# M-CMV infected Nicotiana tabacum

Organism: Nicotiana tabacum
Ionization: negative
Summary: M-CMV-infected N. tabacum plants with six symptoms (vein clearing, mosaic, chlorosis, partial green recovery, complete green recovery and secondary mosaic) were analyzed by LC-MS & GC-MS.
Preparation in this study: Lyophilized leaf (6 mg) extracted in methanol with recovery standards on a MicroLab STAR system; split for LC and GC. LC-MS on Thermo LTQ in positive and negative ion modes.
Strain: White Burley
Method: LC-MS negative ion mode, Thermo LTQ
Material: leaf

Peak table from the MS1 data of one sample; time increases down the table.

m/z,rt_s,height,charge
279.4,329,1.4e5,1
400.9,329,1.5e4,1
670.8,329,8.2e3,-
339.3,329,7.7e4,1
613.4,329,1.3e4,-
367.5,329,7.8e3,1
394.4,329,6.9e3,-
615.4,329,5.4e3,-
555.5,330,1.9e4,-
337.4,330,6.0e3,-
951.5,330,6.4e4,-
652.8,330,1.7e4,-
645.8,330,1.7e4,-
911.6,330,1.1e4,-
291.4,330,7.0e3,1
485.4,330,6.9e3,-
675.4,331,1.0e5,1
765.6,331,1.4e4,1
695.5,331,1.1e4,1
571.4,331,8.8e3,-
205.2,331,2.8e4,1
267.4,331,8.2e3,-
286.5,332,1.5e5,1
489.3,332,2.4e4,1
483.5,332,1.9e4,1
909.9,332,1.1e4,-
409.4,332,1.1e4,1
774.7,332,1.0e4,-
903.6,332,7.5e3,1
381.4,332,5.6e3,1
305.3,332,3.3e5,1
331.4,332,2.2e5,1
285.6,332,3.7e4,-
751.5,332,1.5e4,-
284.5,332,8.5e3,-
763.7,332,6.2e3,1
748.9,332,8.7e3,-
353.2,332,6.0e3,-
255.3,333,1.3e6,1
510.8,333,2.9e4,-
743.0,333,1.6e4,-
396.6,333,1.6e4,1
741.6,333,1.3e4,-
697.6,333,9.6e3,1
587.4,333,8.5e3,-
473.5,333,4.4e5,1
675.4,333,1.4e5,1
534.9,333,5.1e4,1
744.8,333,4.7e4,-
511.3,333,1.3e4,-
509.5,333,9.1e3,-
918.7,333,8.3e3,1
792.7,333,5.3e3,-
839.7,334,2.2e4,1
93.0,334,2.0e4,1
743.6,335,6.8e4,-
352.6,335,5.8e3,-
745.7,335,1.3e5,1
887.3,335,1.6e4,-
791.7,335,1.2e4,-
829.7,335,1.0e4,1
681.4,335,9.4e3,1
495.5,335,7.7e3,1
683.6,335,5.3e3,1
281.4,335,3.3e5,1
513.3,335,3.6e4,1
749.6,336,2.0e4,1
916.5,336,1.2e4,1
885.3,336,6.9e3,-
953.6,336,3.2e4,1
886.6,336,8.2e3,-
270.5,336,8.0e3,-
952.9,337,1.1e4,-
302.6,337,2.0e4,1
857.7,337,5.7e3,-
299.4,337,5.5e3,-
301.5,337,5.3e3,-
740.7,337,5.2e3,-
677.4,338,2.2e4,1
741.3,338,1.2e4,1
873.1,338,6.2e3,-
513.2,339,4.9e4,1
349.2,339,3.9e4,1
915.5,339,2.4e4,-
476.5,339,9.1e3,1
269.4,339,3.6e4,1
333.5,339,1.9e4,-
348.5,339,1.5e4,-
339.5,339,9.0e3,1
859.7,339,5.9e3,-
295.5,339,5.2e3,-
336.5,340,8.5e4,1
219.2,340,6.8e4,1
398.0,340,1.2e4,-
411.4,340,8.8e3,-
886.6,340,6.7e3,-
936.9,340,3.2e4,-
412.0,340,2.7e4,1
873.7,340,1.8e4,-
738.7,340,1.7e4,1
380.0,340,1.1e4,-
381.0,340,5.2e3,-
937.6,341,1.1e5,1
677.3,341,2.0e4,1
499.5,341,1.3e4,1
737.6,341,2.2e4,-
172.5,341,5.9e3,-
777.4,342,7.7e3,-
402.1,342,6.7e3,-
883.6,342,5.6e3,1
723.6,342,2.5e4,1
357.0,342,2.2e4,-
761.7,342,1.1e4,-
721.6,343,6.9e3,-
316.8,343,8.1e4,-
669.5,343,3.5e4,1
887.1,343,9.3e3,-
665.5,343,9.1e3,-
722.5,343,8.4e3,-
650.6,343,5.5e3,-
675.7,343,5.3e3,-
318.6,344,2.4e6,1
317.7,344,5.9e5,-
637.7,344,8.3e4,1
636.8,344,6.4e4,-
764.6,344,1.2e4,1
364.4,344,1.2e4,1
664.6,344,1.0e4,-
676.4,344,9.8e3,1
663.6,344,7.2e3,-
515.4,344,6.1e3,-
763.7,344,5.4e3,-
710.9,344,2.1e4,1
653.6,344,1.7e4,-
387.4,344,7.2e3,-
855.8,344,6.4e3,-
447.6,345,1.5e4,1
599.2,345,1.3e4,1
697.2,345,6.6e3,-
395.5,345,5.2e3,-
599.4,345,1.3e4,1
452.5,345,6.2e3,-
940.6,346,2.4e4,-
329.3,346,9.1e3,-
283.3,346,1.4e6,1
567.0,346,3.5e4,1
671.5,346,3.2e4,1
629.2,346,1.1e4,1
731.7,346,6.8e3,-
667.4,347,8.6e3,1
811.7,347,7.1e3,1
688.7,347,6.9e3,-
760.7,347,2.3e4,-
843.7,348,5.3e4,1
394.7,348,1.3e4,-
941.5,348,1.2e4,1
561.7,348,8.1e3,-
648.8,348,7.3e3,-
311.5,348,5.9e3,1
277.4,348,1.5e4,1
350.5,348,7.3e3,-
351.2,348,7.1e3,-
185.1,348,2.0e4,-
517.6,348,1.8e4,-
345.4,349,4.0e5,-
759.7,349,3.5e4,-
559.6,349,3.4e4,1
309.5,349,8.5e3,1
300.9,349,7.2e3,-
654.6,349,7.1e3,-
445.5,349,8.8e4,1
659.5,349,5.7e4,1
789.6,349,1.8e4,1
227.3,349,1.4e4,-
459.6,349,1.1e4,1
773.6,349,9.9e3,-
863.4,349,8.4e3,-
417.5,349,7.2e3,-
779.5,349,5.2e3,-
695.6,350,3.8e4,1
347.4,350,3.0e4,-
161.0,350,2.2e4,-
874.7,350,1.4e4,-
718.8,350,2.6e4,-
717.7,351,3.2e4,-
599.4,351,6.5e3,1
803.1,351,6.3e3,1
418.5,351,5.5e3,-
400.9,351,7.4e5,1
283.4,351,7.1e5,1
357.1,351,4.1e5,1
91.0,351,1.6e5,1
135.0,351,1.3e5,1
715.3,351,1.1e5,1
719.7,351,6.3e4,1
184.1,351,2.2e4,-
375.1,351,2.1e4,1
703.1,351,1.1e4,1
398.4,351,7.4e3,-
689.6,351,6.3e3,1
